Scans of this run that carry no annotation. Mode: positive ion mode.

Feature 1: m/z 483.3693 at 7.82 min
163.139 15
177.056 18
179.095 14
189.084 26
189.119 32
207.104 16
208.110 16
226.119 14
227.139 15
237.154 14
241.154 19
260.166 14
265.250 18
309.188 14
386.236 15
405.347 14
442.318 14
447.392 21
481.189 14
481.296 34
481.340 73
483.366 100

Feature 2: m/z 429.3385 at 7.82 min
95.054 45
121.095 12
149.064 14
153.094 12
167.107 12
170.113 12
173.096 13
228.176 14
229.145 12
241.198 12
267.193 14
275.114 12
275.269 33
287.199 27
305.244 14
307.253 12
317.252 14
322.321 12
367.351 12
385.320 15
413.346 17
427.351 100

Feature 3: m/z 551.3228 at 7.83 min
139.095 10
167.115 11
171.116 9
178.086 12
179.133 11
191.191 14
195.135 9
211.089 17
223.093 13
251.221 12
274.093 10
281.131 9
327.198 11
405.305 10
407.272 9
449.251 14
477.201 9
513.400 9
549.251 10
549.324 23
549.381 39
551.328 100

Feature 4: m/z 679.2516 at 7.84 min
337.101 32
338.110 7
365.136 100
366.087 6
366.140 22
676.464 6
677.427 6
677.480 5

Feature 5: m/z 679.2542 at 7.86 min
337.103 39
338.085 6
338.110 10
365.134 100
366.133 16

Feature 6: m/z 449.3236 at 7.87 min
109.066 9
145.100 8
201.055 7
207.018 7
211.089 8
229.115 8
253.194 8
279.226 12
297.161 7
301.211 8
336.348 7
337.268 7
394.202 9
401.292 6
404.346 8
410.358 7
411.347 9
434.306 8
435.290 6
447.296 10
447.319 10
449.324 100

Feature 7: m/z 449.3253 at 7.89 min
138.044 6
151.078 9
163.094 9
175.113 4
193.128 5
262.125 6
279.156 5
291.166 7
305.219 4
385.356 6
403.395 5
415.349 8
428.357 4
429.041 5
429.255 6
429.482 7
431.345 4
433.359 7
435.365 6
446.358 6
447.320 19
449.321 100

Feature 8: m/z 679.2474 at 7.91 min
337.045 5
337.104 75
338.110 14
339.105 5
365.130 100
366.137 32
367.132 4
367.152 5
676.479 4
677.431 7
677.480 4

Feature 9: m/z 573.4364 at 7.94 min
173.127 22
194.993 19
197.077 17
273.151 16
277.222 17
299.140 23
337.103 43
355.236 20
365.077 18
365.132 93
366.141 25
385.267 19
411.352 27
435.308 21
456.336 17
496.358 17
501.351 20
570.393 19
571.358 20
571.398 17
571.489 18
573.444 100

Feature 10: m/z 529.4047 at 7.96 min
163.095 6
163.149 8
167.069 6
173.083 8
189.098 7
202.102 6
256.266 8
283.154 5
330.257 7
333.201 5
357.280 6
381.186 10
449.274 8
467.350 12
489.271 6
490.541 7
509.373 7
512.416 6
514.355 7
527.326 6
527.468 8
529.402 100

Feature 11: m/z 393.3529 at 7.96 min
93.069 19
129.073 27
133.106 23
147.120 38
157.077 29
157.094 18
157.115 30
159.114 19
166.119 24
177.131 25
185.133 22
187.148 20
239.179 23
253.188 32
254.196 24
273.246 20
277.222 26
375.259 19
377.273 23
391.238 19
391.316 55
393.358 100

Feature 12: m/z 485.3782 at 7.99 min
97.050 7
147.075 5
181.048 9
185.810 5
189.116 5
199.088 7
209.130 5
213.153 5
222.231 5
227.133 11
229.198 5
305.251 8
309.115 5
311.291 5
323.193 6
342.240 7
435.325 7
446.424 6
448.341 5
461.286 5
483.367 13
485.373 100

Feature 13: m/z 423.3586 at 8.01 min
83.087 42
99.041 24
105.078 30
107.082 41
155.057 27
163.154 28
180.953 35
180.984 32
201.163 28
207.203 25
245.229 26
273.170 27
283.246 26
285.212 32
286.258 37
319.216 26
328.253 29
405.359 54
407.356 24
408.336 25
421.297 34
423.354 100

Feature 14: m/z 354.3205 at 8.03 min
99.060 17
111.111 17
135.079 20
222.037 12
228.147 9
235.157 13
253.188 12
261.210 15
279.225 14
285.257 12
299.284 12
303.299 17
313.260 11
331.303 100
332.307 19
349.298 11

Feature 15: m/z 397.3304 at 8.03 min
115.071 5
123.094 7
140.157 4
147.127 8
149.135 7
171.124 5
173.111 5
175.021 6
197.056 6
204.175 6
217.190 7
275.237 7
275.265 6
283.245 4
301.281 5
336.336 3
367.337 6
379.288 4
380.345 3
395.348 11
395.384 11
397.325 100

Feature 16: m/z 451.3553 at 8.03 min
96.066 33
109.099 56
131.087 54
177.145 31
177.164 68
187.149 87
189.164 37
201.169 100
203.175 39
215.180 55
217.185 60
225.163 30
239.179 37
242.202 43
255.218 29
273.182 32
301.188 32
301.222 45
315.240 45
391.341 80
392.334 43
449.304 51

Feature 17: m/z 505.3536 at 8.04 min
109.067 5
143.099 3
157.100 4
189.103 3
191.107 4
193.084 6
207.169 4
224.094 3
225.153 3
249.111 4
330.313 3
366.262 3
367.155 4
383.278 4
463.320 4
465.324 6
485.390 4
502.309 5
503.226 6
503.301 5
503.366 12
505.349 100

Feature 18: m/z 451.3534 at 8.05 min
161.133 18
173.094 13
173.130 17
175.145 12
176.145 11
177.084 13
187.145 53
188.155 16
189.105 10
189.173 33
190.157 10
201.165 14
203.163 17
213.161 12
215.180 10
239.171 14
259.168 12
261.190 16
313.289 12
391.338 17
449.349 17
451.350 100

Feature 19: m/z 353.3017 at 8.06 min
137.128 30
147.088 22
222.062 12
251.228 14
255.205 16
279.226 16
280.184 18
289.267 12
294.298 17
295.266 21
313.302 16
320.223 12
324.728 8
331.293 100
332.277 14
333.185 17
341.997 14
349.316 18
351.098 21
351.224 18
351.262 21
353.298 55

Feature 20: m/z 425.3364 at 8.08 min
95.079 25
107.084 19
149.117 19
157.075 25
161.096 21
180.081 17
186.137 16
187.107 34
205.076 18
229.197 19
240.172 18
247.247 16
267.185 20
269.169 16
300.887 16
311.134 20
381.356 25
407.336 20
408.347 21
409.324 20
423.351 28
425.336 100

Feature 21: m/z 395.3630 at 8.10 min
95.038 56
95.091 43
111.081 43
121.080 40
124.116 44
126.138 44
133.101 71
135.118 38
139.139 60
145.096 100
159.095 47
173.136 52
228.180 39
235.912 46
275.267 71
284.261 44
329.328 43
377.297 54
379.260 47
379.302 39
393.303 59
393.343 49

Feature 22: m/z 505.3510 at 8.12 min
163.076 2
190.086 2
191.138 2
199.152 2
208.070 2
236.156 2
236.212 2
356.197 2
452.370 2
463.355 14
464.278 2
464.357 2
465.503 2
467.345 4
467.404 2
481.338 7
482.380 2
483.409 2
487.367 2
502.473 2
503.330 5
505.348 100

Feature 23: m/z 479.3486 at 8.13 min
159.122 33
197.158 22
209.111 16
220.100 14
236.193 14
278.193 17
279.209 19
317.146 13
323.272 14
339.281 23
353.267 24
361.236 22
368.157 5
422.281 8
428.345 16
443.367 10
464.402 31
465.379 13
477.323 49
477.356 27
477.394 10
479.343 100

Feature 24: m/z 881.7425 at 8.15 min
147.081 7
165.097 5
255.068 6
255.175 5
261.225 6
272.217 7
287.247 5
302.212 5
361.177 6
399.355 5
409.344 5
419.285 6
441.369 100
442.362 41
443.286 9
443.381 5
479.335 9
481.338 5
486.299 5
551.392 6
557.307 5
566.368 7

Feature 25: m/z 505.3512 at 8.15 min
126.086 16
135.083 12
203.070 11
237.031 13
247.140 6
249.107 16
257.229 12
273.124 12
303.126 8
311.313 8
445.316 13
463.350 15
466.343 12
481.344 14
483.363 10
486.332 2
502.276 5
503.311 7
503.354 20
505.351 100

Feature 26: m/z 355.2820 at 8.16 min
129.084 59
186.135 38
211.199 49
231.108 51
271.185 69
313.203 100
313.258 41
314.300 74
331.280 85
332.286 56

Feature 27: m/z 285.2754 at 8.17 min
83.048 8
85.101 16
89.065 11
103.073 11
139.114 16
153.087 9
157.106 6
173.150 13
195.167 11
197.105 13
201.182 10
215.202 9
229.221 8
243.213 10
249.141 7
267.145 7
269.217 7
271.133 5
285.275 100

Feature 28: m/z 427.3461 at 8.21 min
95.089 21
97.059 35
107.089 21
109.106 50
125.059 80
126.060 42
143.070 100
215.182 26
217.197 27
231.210 23
239.180 31
245.219 34
253.195 24
267.267 34
268.276 39
285.300 31
392.347 43
409.343 36
410.327 26
412.368 21
425.335 26
425.382 75

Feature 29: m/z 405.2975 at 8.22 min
164.082 12
165.087 9
169.103 8
182.109 7
213.158 6
253.195 10
267.162 9
338.110 16
341.235 7
344.265 9
389.332 9
403.273 8
405.297 100

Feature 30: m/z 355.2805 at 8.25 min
151.140 15
223.044 28
236.248 14
273.090 13
283.858 7
295.281 6
331.304 74
333.309 14
349.295 18
355.282 100

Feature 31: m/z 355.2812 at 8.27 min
117.063 13
176.969 8
241.147 9
261.085 4
281.231 8
296.296 14
331.260 5
331.305 31
353.212 10
353.239 19
353.330 4
355.285 100

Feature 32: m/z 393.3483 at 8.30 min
83.080 15
83.091 22
91.051 14
95.084 23
97.100 13
139.108 14
139.146 13
140.146 12
154.084 18
157.107 30
158.074 16
173.127 23
189.166 19
201.167 24
245.218 15
253.196 16
295.236 33
309.226 12
309.264 13
357.226 12
391.316 19
393.346 100

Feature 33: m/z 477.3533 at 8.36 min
95.088 6
167.072 4
181.128 2
189.091 4
193.091 4
195.141 5
212.175 6
241.135 5
307.243 5
311.202 4
349.220 5
356.148 5
376.190 4
435.297 3
437.351 6
455.312 4
455.352 9
457.304 4
472.067 2
474.336 4
475.315 10
477.357 100

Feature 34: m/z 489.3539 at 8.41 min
156.812 16
159.110 27
177.112 26
207.104 23
233.111 37
235.133 52
271.203 18
288.167 14
305.130 19
306.135 16
338.333 16
359.306 18
424.377 15
465.256 15
471.413 16
473.312 19
474.421 22
487.170 15
487.338 34
487.370 54
487.417 21
489.349 100

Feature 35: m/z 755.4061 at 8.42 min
173.129 8
185.118 7
233.173 10
235.067 8
365.063 14
365.132 100
366.118 7
367.141 9
385.316 8
399.262 6
401.242 8
413.269 15
425.381 7
445.223 6
551.253 8
711.900 6
740.561 7
752.428 10
752.531 8
753.281 6
753.520 16
753.554 20

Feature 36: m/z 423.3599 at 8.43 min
95.083 11
107.083 10
109.104 17
119.087 14
121.101 14
123.111 14
133.099 11
137.124 11
147.122 11
163.105 10
165.123 9
175.149 11
201.168 10
205.200 14
217.184 14
219.176 18
220.176 14
325.256 10
327.265 40
328.264 12
339.264 12
423.354 100

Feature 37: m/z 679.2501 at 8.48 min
185.094 4
213.144 4
215.161 4
281.122 5
288.206 6
337.102 65
338.104 12
365.133 100
366.144 18
587.433 5
638.506 4
677.302 4
677.456 11

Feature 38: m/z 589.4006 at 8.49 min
133.100 24
151.057 47
157.089 27
191.074 31
229.162 26
229.206 25
257.044 23
270.989 40
289.120 30
333.174 80
333.214 27
334.178 27
335.226 36
361.243 41
379.341 31
405.348 25
411.353 38
441.349 26
542.450 30
569.462 34
587.388 100
587.431 35

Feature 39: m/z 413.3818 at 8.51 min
97.101 15
155.102 16
156.139 14
159.117 26
163.096 18
165.162 13
173.128 12
181.158 12
193.188 12
203.136 18
203.183 12
219.190 16
256.231 14
262.270 13
288.261 16
379.327 14
393.351 19
395.291 13
395.361 18
396.336 13
411.360 12
413.381 100

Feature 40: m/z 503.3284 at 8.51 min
153.052 73
158.862 31
189.080 82
208.098 68
234.086 58
277.201 96
388.351 49
397.358 27
441.755 75
452.363 53
461.315 90
483.344 44
501.290 100
501.349 95
501.387 74

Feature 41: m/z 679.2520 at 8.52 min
337.103 46
338.086 9
365.135 100
366.142 23
367.144 10
676.521 4
677.449 8
677.508 4

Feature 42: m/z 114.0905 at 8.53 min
96.085 21
114.090 100

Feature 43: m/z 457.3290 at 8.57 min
95.091 8
113.097 9
119.083 11
168.129 8
201.091 17
210.140 8
231.179 9
231.216 10
240.129 10
261.117 12
282.281 17
406.342 10
407.363 16
436.355 14
436.387 9
437.369 24
437.449 17
438.001 8
454.377 14
455.317 16
455.376 36
457.330 100

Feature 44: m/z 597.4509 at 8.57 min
151.106 5
163.153 5
171.117 6
173.125 5
175.094 6
189.165 5
200.202 6
218.172 6
258.093 4
279.236 7
280.231 5
297.248 6
299.251 5
345.214 7
409.361 5
423.269 5
423.360 100
424.366 51
425.364 9
595.393 6
595.444 9
597.456 14

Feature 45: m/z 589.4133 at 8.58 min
159.065 11
173.093 8
179.102 11
183.091 9
253.146 10
281.165 12
295.186 8
295.223 9
297.242 8
335.169 11
335.214 9
336.289 12
340.278 15
379.357 11
413.340 8
553.364 8
569.644 13
573.385 8
574.499 10
587.411 20
587.490 14
589.410 100

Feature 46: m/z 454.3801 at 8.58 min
161.097 6
178.112 6
180.139 7
196.135 24
197.132 5
210.144 10
215.100 6
253.228 5
255.198 6
299.137 7
350.305 8
381.280 6
418.340 6
418.381 10
434.329 17
435.337 5
436.375 100
437.320 8
437.396 19
438.389 10
452.342 6
454.386 70

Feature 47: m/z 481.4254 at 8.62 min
109.096 28
111.123 31
125.098 17
127.071 38
151.094 17
169.127 29
179.090 23
187.112 10
199.123 15
225.122 20
235.175 27
253.244 15
256.242 16
264.236 23
437.346 9
438.362 14
439.339 14
440.356 14
463.405 22
463.451 22
479.357 19
481.424 100

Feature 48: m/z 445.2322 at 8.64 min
113.091 15
123.119 14
173.115 13
175.085 15
179.062 26
191.144 14
234.039 14
245.172 11
258.985 30
261.221 14
315.096 23
331.265 13
359.020 32
360.029 11
392.366 21
407.422 16
408.432 11
429.095 26
431.079 12
443.324 81
443.386 12
445.229 100

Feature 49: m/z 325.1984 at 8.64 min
102.085 55
140.984 46
163.155 46
191.033 62
256.258 54
298.171 55
307.292 45
323.193 44
325.196 100

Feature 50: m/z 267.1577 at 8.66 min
195.097 100
231.138 72
249.155 85
265.253 36

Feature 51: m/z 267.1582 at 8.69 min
249.130 7
249.169 5
267.155 100

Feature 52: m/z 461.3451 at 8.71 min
118.075 80
139.093 51
142.090 49
163.071 62
163.113 56
195.060 78
218.203 48
235.173 40
252.279 50
303.226 100
304.233 71
312.208 35
361.255 67
367.304 37
398.349 45
414.367 70
423.356 74
445.412 41
458.336 85
458.404 49
459.322 91
459.372 67

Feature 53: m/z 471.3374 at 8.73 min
95.078 45
109.104 87
125.131 51
171.144 51
205.193 79
217.120 61
222.148 66
227.141 51
281.245 55
284.271 42
355.282 49
407.301 79
408.340 81
417.476 49
429.358 57
431.366 57
432.387 90
446.327 42
451.354 72
452.439 55
468.361 58
469.345 100

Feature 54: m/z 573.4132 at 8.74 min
195.172 26
258.036 35
261.109 31
277.179 31
295.227 29
313.237 25
317.162 47
318.150 46
319.190 95
320.185 31
337.097 48
341.178 39
365.105 33
365.140 80
405.282 33
422.293 31
427.347 33
554.165 32
559.476 30
570.443 50
571.389 77
573.421 100

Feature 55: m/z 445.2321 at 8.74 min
123.081 13
123.113 14
139.150 9
193.052 15
195.109 9
197.177 9
200.164 8
247.231 10
259.041 9
303.318 15
315.116 9
330.288 12
355.046 11
380.394 10
387.157 10
390.178 9
406.311 11
425.319 8
427.343 9
443.284 12
443.342 24
445.227 100

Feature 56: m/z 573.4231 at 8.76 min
107.093 5
261.105 4
297.204 5
317.118 9
317.170 100
318.179 24
337.102 10
365.140 4
570.449 4

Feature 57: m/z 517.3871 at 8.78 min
90.971 5
99.043 6
151.102 5
177.128 5
180.111 11
183.178 6
185.126 5
232.202 8
233.074 18
233.113 100
234.098 7
235.092 7
235.130 30
271.204 8
272.144 5
345.276 5
367.075 10
456.392 6
502.459 4
515.294 6
515.376 6
515.416 7

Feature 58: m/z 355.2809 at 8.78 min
337.346 5
352.432 5
353.209 9
353.316 4
353.372 8
355.278 100

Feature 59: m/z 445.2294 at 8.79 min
111.114 10
179.071 13
187.114 13
233.079 10
235.122 12
235.175 12
257.195 16
259.031 21
273.146 11
277.132 15
315.098 27
333.097 13
357.272 10
359.039 11
381.332 18
389.188 13
407.279 12
427.336 20
443.037 10
443.189 11
443.344 55
445.224 100

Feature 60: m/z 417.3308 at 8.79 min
149.022 6
163.057 11
177.054 14
177.173 7
191.108 11
274.183 9
295.207 13
303.130 10
329.322 21
331.250 10
361.967 5
377.370 9
380.218 7
399.272 11
399.390 14
400.359 8
401.374 20
411.300 16
415.318 22
415.360 14
417.330 100

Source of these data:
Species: Homo sapiens
Acquired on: maXis
Preparation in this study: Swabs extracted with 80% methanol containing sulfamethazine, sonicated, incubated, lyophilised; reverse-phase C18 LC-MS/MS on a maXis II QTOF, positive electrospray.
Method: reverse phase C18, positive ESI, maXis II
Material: skin swab
Extract: 80% methanol
Treatment: decomposition of donor body outdoors
Clinical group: deceased
Data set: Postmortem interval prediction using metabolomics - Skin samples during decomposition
